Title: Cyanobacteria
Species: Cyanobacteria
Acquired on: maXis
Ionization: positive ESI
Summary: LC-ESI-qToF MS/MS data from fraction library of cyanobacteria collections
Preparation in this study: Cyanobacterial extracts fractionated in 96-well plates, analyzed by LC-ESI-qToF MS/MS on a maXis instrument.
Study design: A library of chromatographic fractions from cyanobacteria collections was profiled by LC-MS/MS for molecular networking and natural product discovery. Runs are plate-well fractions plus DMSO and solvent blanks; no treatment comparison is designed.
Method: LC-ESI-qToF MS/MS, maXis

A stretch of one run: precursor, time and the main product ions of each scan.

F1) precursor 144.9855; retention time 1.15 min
m/z 97.9917: 309, 105.9782: 156, 107.0005: 630, 107.9922: 122, 114.9826: 197, 116.0046: 999, 117.0032: 197, 123.9905: 292, 132.0220: 131, 137.0039: 213.

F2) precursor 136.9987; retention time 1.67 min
m/z 97.9937: 227, 98.1200: 82, 98.9953: 69, 106.9970: 399, 109.0137: 76, 116.0044: 999, 117.0034: 139, 121.0385: 67, 125.0088: 177, 133.9777: 84.

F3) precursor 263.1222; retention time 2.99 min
m/z 121.0977: 371, 137.0618: 503, 159.1011: 410, 183.0951: 999, 185.1123: 549, 186.0681: 357, 203.0731: 476, 209.0791: 437, 235.2012: 371, 243.1177: 417.

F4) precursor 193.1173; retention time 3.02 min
m/z 109.0095: 48, 111.1185: 48, 119.0266: 50, 125.0210: 49, 125.0655: 45, 138.0222: 46, 147.1183: 46, 183.0422: 49, 183.0665: 46, 193.1201: 999.

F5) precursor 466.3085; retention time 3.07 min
m/z 173.1304: 106, 267.1028: 108, 337.2480: 196, 412.2831: 999, 413.2853: 331, 430.2944: 662, 431.2918: 212, 447.2003: 191, 448.3034: 150, 463.2049: 102.

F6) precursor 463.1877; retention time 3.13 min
m/z 183.1159: 109, 213.1591: 122, 225.1581: 119, 241.1918: 97, 337.2502: 232, 338.2531: 103, 412.2814: 999, 413.2857: 263, 430.2916: 709, 448.3049: 142.

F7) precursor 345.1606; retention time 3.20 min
m/z 123.0483: 207, 145.1019: 191, 165.0945: 217, 175.1084: 217, 245.0612: 221, 247.1393: 201, 311.1510: 241, 322.1959: 197, 343.1474: 999, 343.1875: 431.

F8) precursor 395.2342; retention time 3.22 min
m/z 139.1106: 73, 141.0919: 72, 145.0856: 73, 293.1331: 86, 307.1338: 73, 329.0451: 72, 357.2097: 90, 393.1464: 87, 393.2256: 314, 395.2401: 999.

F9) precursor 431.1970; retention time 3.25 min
m/z 112.0773: 250, 187.1365: 306, 235.1239: 258, 299.1197: 560, 342.0602: 245, 351.1459: 267, 351.1858: 301, 387.1803: 413, 425.1425: 319, 429.1874: 999.

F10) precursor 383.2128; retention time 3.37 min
m/z 119.0882: 31, 135.0836: 28, 181.0015: 29, 189.1212: 32, 203.1036: 999, 204.1092: 143, 221.1122: 136, 227.1006: 27, 354.1699: 27, 381.1911: 33.

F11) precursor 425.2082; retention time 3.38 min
m/z 143.0514: 95, 203.1047: 250, 245.1215: 124, 247.1299: 999, 248.1372: 162, 324.1243: 99, 330.0891: 107, 409.1793: 115, 423.2057: 126, 425.2131: 283.

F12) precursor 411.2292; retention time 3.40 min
m/z 121.0624: 111, 145.1034: 97, 181.0870: 106, 203.1002: 98, 223.1303: 113, 233.1137: 999, 318.1779: 113, 365.1875: 105, 409.2215: 316, 411.2331: 502.

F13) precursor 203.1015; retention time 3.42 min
m/z 134.9773: 7, 147.0776: 8, 148.0430: 6, 152.0683: 7, 160.1322: 6, 162.9738: 15, 163.1074: 8, 180.9880: 12, 191.0865: 6, 203.1043: 999.

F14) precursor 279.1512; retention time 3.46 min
m/z 121.0909: 68, 184.0803: 80, 192.0721: 75, 193.1328: 63, 198.0513: 62, 203.1028: 999, 207.0703: 60, 208.1170: 59, 221.1134: 68, 277.1355: 118.

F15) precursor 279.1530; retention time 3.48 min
m/z 91.0670: 76, 133.1032: 79, 178.9533: 83, 182.9899: 88, 203.1031: 999, 204.1024: 111, 205.1245: 100, 214.9282: 97, 261.1478: 153, 277.1756: 77.

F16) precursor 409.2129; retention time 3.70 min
m/z 211.0963: 274, 222.0948: 119, 329.8748: 120, 363.1778: 171, 365.1911: 130, 373.2041: 169, 389.1930: 144, 393.2224: 146, 407.2034: 422, 409.2171: 999.

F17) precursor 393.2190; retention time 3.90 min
m/z 133.1013: 261, 223.1285: 266, 261.1483: 385, 305.1511: 272, 306.1372: 343, 329.1800: 295, 347.1832: 577, 361.2036: 232, 375.2106: 258, 391.2082: 999.

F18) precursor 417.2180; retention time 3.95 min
m/z 175.0315: 169, 219.1385: 132, 252.8801: 130, 320.9029: 142, 333.1109: 132, 369.1779: 126, 371.1871: 146, 414.1942: 234, 415.2060: 999, 417.2213: 987.

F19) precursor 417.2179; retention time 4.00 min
m/z 247.0927: 142, 319.1512: 165, 371.1824: 319, 373.1855: 137, 397.2090: 127, 399.1986: 135, 406.1517: 127, 413.1992: 290, 414.2032: 258, 415.2062: 999.

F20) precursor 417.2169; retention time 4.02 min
m/z 119.0929: 111, 145.0993: 147, 177.0863: 116, 317.2164: 110, 369.1729: 155, 371.1815: 320, 372.1884: 166, 400.2191: 197, 402.2230: 115, 415.2093: 999.

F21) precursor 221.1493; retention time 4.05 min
m/z 134.0489: 107, 135.1180: 116, 142.0839: 111, 147.0591: 106, 149.0251: 124, 159.0084: 124, 162.9720: 201, 175.1501: 97, 177.0518: 101, 221.1518: 999.

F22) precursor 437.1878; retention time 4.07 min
m/z 177.0969: 67, 218.1086: 65, 309.1446: 61, 349.1579: 81, 354.4052: 69, 363.1591: 61, 433.2139: 78, 434.2177: 67, 435.2368: 366, 437.1914: 999.

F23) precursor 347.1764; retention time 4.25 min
m/z 95.0955: 153, 161.0971: 168, 177.0916: 183, 202.0432: 180, 251.1647: 180, 263.1290: 285, 286.9295: 150, 297.1845: 165, 308.9371: 168, 345.1683: 999.

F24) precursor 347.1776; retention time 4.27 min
m/z 107.0975: 59, 111.0762: 45, 149.1347: 41, 189.8412: 45, 206.1030: 43, 237.1456: 43, 271.1271: 44, 273.1540: 42, 345.1661: 615, 347.1810: 999.

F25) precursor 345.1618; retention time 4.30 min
m/z 133.1035: 836, 148.0503: 917, 149.0571: 983, 155.0056: 868, 161.1413: 885, 173.0832: 868, 240.1253: 852, 257.0900: 852, 311.1764: 950, 311.9317: 999.

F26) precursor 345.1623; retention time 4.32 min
m/z 139.0327: 35, 149.0939: 37, 181.0813: 41, 185.1266: 35, 247.0523: 39, 275.1266: 35, 284.1309: 34, 288.1306: 36, 325.1311: 37, 345.1650: 999.

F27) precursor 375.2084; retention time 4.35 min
m/z 161.1361: 86, 255.7558: 81, 263.1292: 80, 294.1553: 81, 313.1794: 112, 315.1916: 78, 325.1670: 84, 373.1978: 314, 373.2769: 115, 375.2131: 999.

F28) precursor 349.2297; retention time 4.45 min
m/z 123.0471: 52, 273.1450: 200, 274.1510: 61, 301.1473: 61, 307.8958: 53, 310.1210: 52, 335.8783: 52, 346.1807: 76, 347.1811: 242, 349.2342: 999.

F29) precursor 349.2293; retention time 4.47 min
m/z 211.1434: 199, 216.1355: 149, 243.9502: 146, 261.1034: 149, 273.1488: 999, 274.1516: 498, 281.9089: 146, 334.2065: 173, 347.1826: 442, 347.2504: 161.

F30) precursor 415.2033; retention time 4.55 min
m/z 177.0885: 143, 218.1229: 91, 275.0978: 108, 331.1499: 91, 336.6764: 101, 347.1823: 115, 350.8938: 110, 399.2158: 169, 413.1877: 297, 415.2083: 999.

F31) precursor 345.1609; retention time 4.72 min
m/z 147.0781: 587, 148.0672: 646, 263.1183: 658, 286.1609: 587, 294.9170: 564, 301.2122: 599, 315.6653: 670, 329.9688: 623, 343.1589: 881, 343.1882: 999.

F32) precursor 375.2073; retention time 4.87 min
m/z 105.0763: 301, 107.0729: 270, 111.0407: 206, 135.0786: 202, 157.0991: 226, 225.9228: 222, 313.1760: 250, 326.9102: 234, 365.0161: 222, 373.2004: 999.

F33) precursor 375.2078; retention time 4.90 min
m/z 151.1079: 54, 159.0336: 52, 161.0968: 50, 178.0917: 51, 207.0611: 53, 280.0497: 51, 329.1753: 50, 341.0263: 52, 373.1987: 464, 375.2112: 999.

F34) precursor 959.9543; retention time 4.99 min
m/z 195.0211: 135, 377.2401: 163, 393.2169: 135, 437.1975: 102, 495.0748: 107, 607.7479: 117, 764.4195: 119, 770.5676: 102, 784.8269: 111, 959.9670: 999.

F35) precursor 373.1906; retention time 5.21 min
m/z 173.1014: 292, 224.0986: 282, 225.1008: 272, 317.9161: 282, 327.1652: 354, 335.1448: 287, 343.1489: 268, 352.0334: 292, 357.2058: 277, 371.1839: 999.

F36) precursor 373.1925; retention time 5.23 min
m/z 135.1134: 76, 205.0902: 76, 214.9194: 76, 263.8759: 85, 267.0182: 85, 285.9264: 89, 327.1567: 85, 357.1197: 78, 371.1808: 451, 373.1959: 999.

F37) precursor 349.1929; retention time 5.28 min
m/z 120.0927: 462, 215.1762: 373, 275.1219: 991, 283.1223: 417, 287.1656: 544, 308.9790: 365, 310.9028: 507, 347.1169: 552, 347.1814: 500, 347.2196: 999.

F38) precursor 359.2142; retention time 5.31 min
m/z 123.0415: 45, 131.0867: 43, 181.0255: 47, 195.9340: 44, 245.1138: 44, 285.1927: 45, 288.9213: 95, 323.2646: 48, 357.2017: 81, 359.2185: 999.

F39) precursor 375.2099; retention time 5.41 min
m/z 58.0782: 49, 115.0766: 61, 215.1532: 54, 296.9242: 51, 312.9786: 53, 313.1723: 58, 319.2408: 60, 359.2239: 51, 373.1981: 199, 375.2128: 999.

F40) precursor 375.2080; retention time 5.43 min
m/z 115.9753: 138, 143.0669: 189, 207.1310: 131, 277.1360: 169, 285.2167: 151, 287.1090: 138, 322.1497: 161, 359.2202: 332, 373.1974: 999, 373.2341: 171.

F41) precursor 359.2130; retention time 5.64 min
m/z 94.8763: 79, 174.1034: 75, 186.0868: 80, 315.9842: 83, 330.9318: 79, 343.2278: 100, 357.1495: 97, 357.2047: 144, 357.2928: 79, 359.2169: 999.

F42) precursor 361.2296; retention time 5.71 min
m/z 147.1122: 49, 217.1238: 46, 226.9442: 86, 275.1206: 48, 300.0562: 54, 317.1631: 49, 320.1533: 51, 359.1556: 50, 359.2163: 269, 361.2341: 999.

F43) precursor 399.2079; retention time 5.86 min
m/z 241.1785: 29, 264.9669: 29, 265.2261: 31, 267.1375: 117, 268.1403: 41, 279.1413: 28, 289.1769: 199, 357.1688: 32, 381.2051: 38, 399.2136: 999.

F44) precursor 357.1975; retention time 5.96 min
m/z 120.0874: 84, 159.0785: 81, 222.0768: 72, 267.1185: 74, 279.1935: 101, 285.1953: 97, 289.9233: 89, 355.1603: 86, 355.2767: 110, 357.2012: 999.

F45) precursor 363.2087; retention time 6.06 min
m/z 177.0873: 152, 226.9509: 76, 233.1537: 66, 247.1301: 126, 275.1231: 371, 299.2002: 86, 345.2410: 75, 361.1862: 72, 361.2317: 232, 363.2101: 999.

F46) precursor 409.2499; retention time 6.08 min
m/z 173.1043: 242, 245.1182: 308, 279.1541: 435, 280.1649: 453, 281.1683: 999, 282.1735: 365, 315.6660: 268, 371.1565: 585, 390.8643: 255, 407.1909: 774.

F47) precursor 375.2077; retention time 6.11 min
m/z 137.0547: 277, 187.0777: 148, 229.1164: 217, 241.0613: 158, 261.1077: 999, 329.1725: 168, 357.1972: 277, 358.2096: 264, 373.1975: 189, 373.2331: 173.

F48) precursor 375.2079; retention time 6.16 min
m/z 130.9107: 70, 147.1187: 106, 234.1491: 80, 260.9326: 74, 261.1119: 75, 287.1230: 89, 289.1414: 69, 329.1414: 69, 373.2002: 154, 375.2125: 999.

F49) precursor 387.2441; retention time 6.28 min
m/z 166.0834: 145, 211.1319: 153, 215.1068: 237, 259.1613: 156, 269.9934: 161, 285.2303: 142, 300.2608: 159, 303.1927: 148, 381.0158: 156, 385.2343: 999.

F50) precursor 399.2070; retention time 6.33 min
m/z 145.0939: 488, 274.0272: 480, 315.1534: 472, 353.1738: 612, 355.1870: 620, 356.2065: 658, 357.9215: 457, 360.1884: 488, 397.1980: 999, 397.3008: 511.

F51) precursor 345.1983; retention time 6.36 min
m/z 97.0639: 37, 109.1091: 48, 146.0759: 39, 153.0517: 41, 185.1376: 43, 218.9589: 42, 299.1914: 43, 302.9386: 38, 329.2480: 39, 345.2031: 999.

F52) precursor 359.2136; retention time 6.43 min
m/z 125.0228: 126, 207.0699: 131, 220.9371: 196, 224.9095: 119, 292.1241: 114, 295.1664: 124, 316.1533: 126, 317.1736: 126, 333.1107: 134, 357.2028: 999.

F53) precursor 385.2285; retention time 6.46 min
m/z 193.1019: 344, 261.1921: 330, 296.8751: 379, 305.1731: 337, 306.0987: 344, 308.0693: 372, 368.2129: 344, 382.2424: 351, 383.2161: 999, 383.2722: 461.

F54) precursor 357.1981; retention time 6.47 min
m/z 72.0984: 324, 153.1228: 324, 195.8776: 350, 217.1363: 318, 219.1058: 428, 223.1339: 383, 258.1931: 324, 259.1823: 318, 307.1198: 415, 357.2015: 999.

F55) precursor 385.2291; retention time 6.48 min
m/z 109.0613: 31, 153.0986: 27, 161.1363: 26, 208.1486: 31, 341.2025: 27, 351.3021: 29, 358.0752: 28, 383.2200: 95, 383.2985: 36, 385.2334: 999.

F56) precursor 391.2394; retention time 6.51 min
m/z 133.0807: 26, 191.1494: 26, 223.1336: 35, 228.2387: 26, 249.1408: 33, 305.1701: 43, 388.2614: 40, 389.2282: 38, 389.2642: 143, 391.2451: 999.

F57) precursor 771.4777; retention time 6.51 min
m/z 226.9475: 211, 252.1343: 138, 295.0852: 97, 322.1875: 104, 401.2429: 136, 468.3387: 123, 494.2031: 110, 591.5646: 121, 769.4066: 106, 771.4788: 999.

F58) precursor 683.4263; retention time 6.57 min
m/z 226.9440: 170, 348.2136: 179, 401.2198: 145, 402.2382: 114, 403.2480: 139, 404.2381: 172, 477.8878: 105, 614.8283: 105, 640.7896: 107, 683.4311: 999.

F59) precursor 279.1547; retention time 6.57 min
m/z 121.8475: 89, 149.0238: 999, 161.0553: 68, 167.0351: 82, 205.0838: 105, 213.0238: 63, 254.9575: 78, 277.1382: 85, 277.2147: 105, 279.1560: 203.

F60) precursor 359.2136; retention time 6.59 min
m/z 111.0449: 549, 151.0710: 699, 168.0533: 574, 183.1200: 637, 193.0718: 649, 274.1618: 562, 289.9173: 549, 289.9512: 524, 301.1404: 999, 357.1976: 749.

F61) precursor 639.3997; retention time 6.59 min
m/z 166.1032: 78, 243.1014: 70, 301.1483: 76, 359.2143: 539, 360.2245: 154, 361.2305: 191, 595.0419: 76, 637.1320: 73, 637.3334: 92, 639.4050: 999.

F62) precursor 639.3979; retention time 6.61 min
m/z 217.0664: 52, 226.9457: 71, 264.1346: 53, 301.1387: 86, 305.1842: 54, 359.2172: 488, 360.2184: 162, 361.2223: 62, 362.2082: 52, 639.4072: 999.

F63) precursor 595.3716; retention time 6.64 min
m/z 301.1381: 568, 315.1956: 881, 317.1132: 999, 318.2133: 480, 319.1280: 509, 321.1863: 490, 351.9402: 441, 383.2244: 685, 451.3219: 519, 497.9527: 490.

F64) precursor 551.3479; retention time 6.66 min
m/z 243.0922: 82, 259.1123: 88, 275.1911: 79, 302.1631: 88, 320.1548: 81, 327.6736: 97, 527.9949: 82, 548.2540: 100, 549.0933: 91, 551.3504: 999.

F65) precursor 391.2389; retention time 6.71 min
m/z 226.0992: 52, 244.0145: 46, 247.1210: 49, 273.1541: 46, 299.0570: 51, 305.1684: 61, 327.1151: 50, 360.0891: 51, 389.2726: 111, 391.2444: 999.

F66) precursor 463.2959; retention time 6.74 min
m/z 182.0711: 77, 213.0994: 60, 219.0885: 72, 229.0508: 60, 288.9219: 64, 337.1629: 108, 404.1371: 74, 419.1786: 62, 425.1129: 77, 463.3001: 999.

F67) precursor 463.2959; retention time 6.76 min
m/z 133.0829: 796, 155.0702: 796, 205.0988: 656, 226.9473: 609, 227.0733: 687, 286.1310: 874, 346.1578: 874, 353.1625: 999, 377.1966: 718, 446.1615: 718.

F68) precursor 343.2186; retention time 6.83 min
m/z 98.0172: 61, 135.0508: 89, 137.0450: 62, 165.9903: 59, 273.1424: 93, 299.1495: 75, 301.1394: 109, 341.1691: 93, 341.2085: 122, 343.2234: 999.

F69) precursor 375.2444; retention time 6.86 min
m/z 91.0555: 40, 167.0408: 34, 220.9366: 59, 226.1502: 45, 289.1743: 40, 307.9475: 34, 360.2205: 36, 373.1822: 48, 373.2319: 342, 375.2492: 999.

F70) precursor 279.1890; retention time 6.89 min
m/z 105.0742: 90, 109.1007: 60, 135.0831: 64, 149.0215: 118, 150.0232: 121, 161.1310: 67, 220.1207: 67, 243.0889: 80, 277.1726: 68, 279.1910: 999.

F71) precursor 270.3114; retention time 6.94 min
m/z 123.0790: 55, 131.0905: 61, 158.0688: 50, 159.0136: 48, 169.0950: 47, 170.0514: 64, 175.1002: 50, 199.1313: 54, 206.1577: 48, 270.3138: 999.

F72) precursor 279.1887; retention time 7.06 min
m/z 110.1074: 249, 123.1143: 223, 149.0222: 999, 149.0436: 253, 184.0777: 244, 195.9117: 257, 236.0930: 228, 236.1365: 261, 236.9353: 228, 277.1794: 535.

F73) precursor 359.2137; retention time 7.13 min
m/z 195.1009: 123, 231.1358: 157, 272.1761: 104, 313.1769: 999, 314.1768: 151, 315.1818: 142, 341.2056: 140, 342.2196: 131, 357.2083: 200, 359.2189: 962.

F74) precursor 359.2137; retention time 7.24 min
m/z 192.1114: 394, 213.1222: 237, 232.1411: 195, 233.1140: 999, 234.1150: 214, 273.1454: 837, 274.1492: 159, 341.2104: 278, 357.2012: 310, 359.2180: 972.

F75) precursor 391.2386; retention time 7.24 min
m/z 183.0530: 301, 223.1300: 391, 293.1317: 586, 294.3369: 340, 331.2234: 335, 372.1508: 307, 373.2297: 999, 374.2349: 508, 389.2517: 391, 389.2821: 648.

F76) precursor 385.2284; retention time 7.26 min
m/z 142.9655: 33, 215.1479: 33, 217.0928: 37, 279.2241: 32, 309.2014: 39, 333.0568: 34, 333.2638: 36, 383.2179: 131, 383.3436: 34, 385.2334: 999.

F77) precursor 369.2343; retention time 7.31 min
m/z 133.1033: 37, 172.9939: 33, 205.0784: 104, 245.1102: 43, 263.2550: 38, 320.2256: 34, 338.2268: 41, 359.6585: 40, 367.2846: 45, 369.2396: 999.

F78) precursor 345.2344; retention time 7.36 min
m/z 123.0436: 43, 217.1163: 50, 247.1245: 59, 257.9955: 42, 259.1253: 114, 273.1415: 75, 329.2058: 44, 330.2129: 44, 343.2224: 69, 345.2390: 999.

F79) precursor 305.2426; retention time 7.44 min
m/z 121.1010: 253, 135.1176: 292, 139.1102: 115, 149.1334: 162, 161.1337: 158, 163.1493: 142, 217.1956: 114, 231.1759: 119, 303.1507: 118, 305.2459: 999.

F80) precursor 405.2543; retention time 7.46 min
m/z 188.1067: 474, 204.1505: 449, 248.1015: 516, 305.1392: 465, 309.2028: 575, 361.2801: 457, 387.2505: 999, 388.1729: 440, 389.2060: 584, 403.2413: 821.

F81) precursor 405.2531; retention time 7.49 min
m/z 145.0842: 60, 175.1450: 63, 196.1234: 63, 219.1005: 63, 234.1488: 62, 240.1502: 60, 387.2488: 70, 389.1964: 87, 403.2393: 110, 405.2591: 999.

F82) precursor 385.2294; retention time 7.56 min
m/z 257.1504: 173, 258.1567: 154, 297.1776: 99, 298.1896: 214, 339.1934: 958, 340.1940: 150, 367.2230: 237, 368.2289: 106, 383.2166: 109, 385.2348: 999.

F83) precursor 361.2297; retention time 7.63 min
m/z 223.1309: 96, 233.1508: 84, 234.1593: 215, 235.1302: 391, 274.1908: 248, 275.1624: 88, 315.1933: 999, 316.1973: 230, 343.2243: 212, 361.2349: 804.

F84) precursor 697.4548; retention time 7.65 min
m/z 234.1612: 95, 235.1276: 98, 235.1614: 59, 275.1627: 155, 315.1932: 258, 316.1926: 62, 343.2243: 110, 360.2329: 60, 361.2353: 999, 362.2401: 266.

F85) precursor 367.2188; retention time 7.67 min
m/z 163.1181: 111, 165.1632: 115, 179.1050: 99, 247.1339: 111, 293.2010: 134, 295.1550: 148, 296.2382: 103, 326.1407: 105, 327.1839: 124, 367.2223: 999.

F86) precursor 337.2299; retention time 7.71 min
m/z 110.0325: 95, 194.1279: 78, 235.1289: 999, 236.1304: 182, 247.1464: 160, 267.1649: 126, 275.1545: 89, 275.2041: 65, 319.2245: 89, 337.2320: 434.

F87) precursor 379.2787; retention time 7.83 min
m/z 137.0617: 137, 177.1255: 116, 221.1058: 148, 305.2448: 167, 315.2345: 145, 333.2404: 999, 334.2449: 327, 351.2880: 208, 361.2765: 199, 377.2243: 212.

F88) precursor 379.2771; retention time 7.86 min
m/z 122.0610: 105, 281.1880: 142, 305.2472: 194, 315.2336: 148, 333.2412: 999, 334.2436: 210, 335.2496: 116, 361.2821: 170, 377.2306: 227, 379.2816: 252.

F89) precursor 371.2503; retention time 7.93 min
m/z 135.1205: 31, 201.1306: 27, 234.7707: 29, 271.1584: 31, 293.2111: 56, 331.2652: 28, 353.2563: 33, 368.2299: 44, 369.2413: 115, 371.2556: 999.

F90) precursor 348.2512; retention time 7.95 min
m/z 134.1067: 559, 147.0810: 999, 187.1392: 519, 196.1151: 519, 198.8338: 586, 217.1664: 506, 220.9370: 493, 263.1201: 506, 266.0014: 532, 346.2383: 679.

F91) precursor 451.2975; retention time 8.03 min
m/z 117.0746: 91, 245.0911: 89, 247.0643: 105, 285.1613: 95, 307.1863: 483, 308.1902: 319, 308.2333: 93, 309.1990: 423, 407.2318: 89, 451.3007: 999.

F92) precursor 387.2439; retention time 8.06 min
m/z 217.1203: 397, 218.1243: 243, 258.1592: 999, 260.1764: 346, 261.1446: 292, 275.1660: 240, 299.1629: 961, 300.1635: 275, 369.2404: 362, 385.2361: 410.

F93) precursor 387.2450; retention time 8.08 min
m/z 217.1188: 109, 218.1249: 115, 258.1599: 349, 259.1634: 71, 287.1594: 67, 299.1620: 999, 300.1662: 137, 316.1655: 61, 369.2411: 114, 370.2479: 91.

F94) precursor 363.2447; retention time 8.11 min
m/z 226.9500: 111, 234.1587: 479, 263.1640: 73, 275.1608: 999, 276.1632: 150, 293.2029: 99, 345.2392: 136, 346.2401: 77, 361.2314: 118, 363.2483: 434.

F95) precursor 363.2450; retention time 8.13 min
m/z 223.1273: 59, 234.1565: 186, 235.1633: 50, 245.1491: 66, 263.1604: 50, 275.1627: 999, 276.1645: 128, 345.2383: 141, 346.2459: 93, 361.2361: 60.

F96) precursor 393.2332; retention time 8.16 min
m/z 135.0738: 81, 261.1150: 78, 293.2071: 125, 314.2169: 80, 347.2621: 143, 380.4158: 84, 390.2564: 114, 391.1913: 95, 391.2469: 243, 393.2372: 999.

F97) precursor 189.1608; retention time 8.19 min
m/z 91.0554: 96, 105.0686: 160, 117.0726: 85, 119.0822: 197, 133.1010: 419, 147.1135: 174, 161.1281: 161, 162.1026: 94, 180.1125: 91, 189.1629: 999.

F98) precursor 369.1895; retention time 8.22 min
m/z 185.0021: 59, 263.1272: 176, 264.1340: 81, 265.1469: 62, 281.1427: 165, 282.1371: 58, 299.1516: 154, 300.1665: 76, 337.1616: 74, 369.1943: 999.

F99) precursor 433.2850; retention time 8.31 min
m/z 144.8730: 300, 147.1192: 338, 158.9613: 825, 167.0663: 311, 223.1310: 398, 226.9502: 846, 307.2235: 513, 363.2512: 486, 385.2274: 306, 415.2818: 999.

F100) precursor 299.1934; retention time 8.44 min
m/z 123.1164: 333, 155.1097: 294, 189.1587: 377, 199.0721: 289, 207.1733: 999, 230.9836: 470, 253.0543: 328, 253.2122: 945, 256.2718: 284, 297.1993: 382.

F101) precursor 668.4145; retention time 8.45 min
m/z 175.1500: 55, 307.2231: 999, 308.2297: 171, 345.2365: 139, 362.9276: 60, 383.2152: 64, 384.8078: 65, 388.2581: 57, 493.2822: 57, 614.7742: 63.

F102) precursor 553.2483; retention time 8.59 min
m/z 161.0984: 83, 273.1511: 81, 307.2236: 286, 308.2211: 121, 309.1959: 105, 344.2239: 83, 419.1935: 113, 550.3282: 120, 551.3419: 129, 553.2551: 999.

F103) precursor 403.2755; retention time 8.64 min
m/z 144.9857: 63, 149.0934: 68, 207.1673: 67, 251.1548: 68, 288.9148: 64, 307.2227: 820, 308.2232: 98, 401.2365: 66, 401.2480: 67, 403.2806: 999.

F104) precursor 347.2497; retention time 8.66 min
m/z 129.0629: 101, 143.0703: 101, 161.0980: 121, 298.9705: 101, 307.2182: 176, 317.1978: 112, 328.2423: 117, 336.2499: 108, 345.2359: 891, 347.2524: 999.

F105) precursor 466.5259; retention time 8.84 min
m/z 123.1164: 125, 145.0722: 88, 147.0374: 110, 242.2799: 83, 275.1845: 92, 330.9102: 92, 398.0306: 75, 445.4048: 88, 464.2506: 75, 466.5328: 999.

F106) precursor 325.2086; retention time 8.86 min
m/z 119.0866: 114, 123.1188: 97, 149.1400: 93, 166.0754: 93, 205.1618: 97, 277.2127: 100, 314.1932: 98, 323.1987: 91, 323.2530: 184, 325.2129: 999.

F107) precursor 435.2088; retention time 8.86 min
m/z 156.9897: 69, 217.0836: 999, 218.0869: 91, 241.1198: 383, 242.1267: 85, 307.2228: 181, 432.1775: 93, 433.2048: 67, 433.3445: 75, 435.2087: 288.

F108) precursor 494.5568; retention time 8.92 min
m/z 153.0838: 468, 226.9470: 493, 233.0750: 468, 288.9232: 999, 323.2144: 519, 356.9070: 696, 424.9000: 506, 425.2119: 481, 468.3770: 506, 492.5492: 531.

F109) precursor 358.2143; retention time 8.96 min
m/z 152.0520: 89, 164.0527: 110, 173.1289: 81, 178.0688: 77, 179.0734: 78, 218.0983: 121, 258.1311: 183, 288.9225: 70, 326.1942: 999, 327.1951: 269.

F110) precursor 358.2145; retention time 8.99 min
m/z 152.0504: 82, 178.0692: 85, 218.0994: 65, 232.1140: 41, 258.1283: 68, 288.9214: 42, 326.1934: 366, 327.1938: 127, 328.1925: 43, 358.2191: 999.

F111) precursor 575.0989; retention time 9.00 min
m/z 106.9492: 91, 239.2344: 67, 293.2015: 115, 307.2219: 999, 308.2251: 210, 369.1959: 66, 369.2527: 66, 423.2350: 78, 507.1434: 69, 575.1010: 67.

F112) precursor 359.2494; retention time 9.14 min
m/z 141.0659: 479, 192.0367: 462, 220.9431: 759, 226.9519: 908, 238.1653: 487, 262.8655: 503, 288.9186: 999, 326.1977: 578, 327.1942: 644, 357.1526: 495.

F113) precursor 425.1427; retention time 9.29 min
m/z 220.9296: 116, 240.9115: 59, 288.9205: 88, 321.1586: 57, 393.7481: 57, 394.2261: 66, 423.1484: 582, 423.2807: 100, 423.3426: 410, 425.1476: 999.

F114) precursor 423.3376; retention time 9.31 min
m/z 216.9194: 44, 226.9508: 39, 242.1184: 37, 245.2222: 38, 281.8906: 42, 307.2190: 54, 316.3195: 38, 342.8509: 39, 389.6953: 48, 423.3428: 999.

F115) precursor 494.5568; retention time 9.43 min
m/z 113.1289: 216, 158.9611: 212, 226.9476: 475, 243.9463: 187, 288.9196: 999, 289.9230: 271, 356.9214: 250, 381.2901: 283, 486.2697: 283, 492.5463: 379.

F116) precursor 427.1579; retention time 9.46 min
m/z 63.8928: 168, 158.9645: 315, 220.9337: 160, 226.9508: 999, 229.0358: 120, 362.9230: 120, 385.2385: 160, 394.9906: 139, 406.2405: 131, 425.1627: 868.

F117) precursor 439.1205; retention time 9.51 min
m/z 92.0554: 58, 107.9645: 62, 177.1646: 87, 182.9477: 57, 197.1140: 65, 237.1459: 70, 277.1761: 295, 278.1803: 67, 437.1277: 779, 439.1257: 999.

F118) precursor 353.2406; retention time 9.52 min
m/z 109.0987: 63, 177.1259: 63, 196.1845: 66, 217.8881: 73, 231.0282: 66, 314.2988: 72, 315.2263: 90, 331.2936: 106, 331.3172: 130, 353.2449: 999.
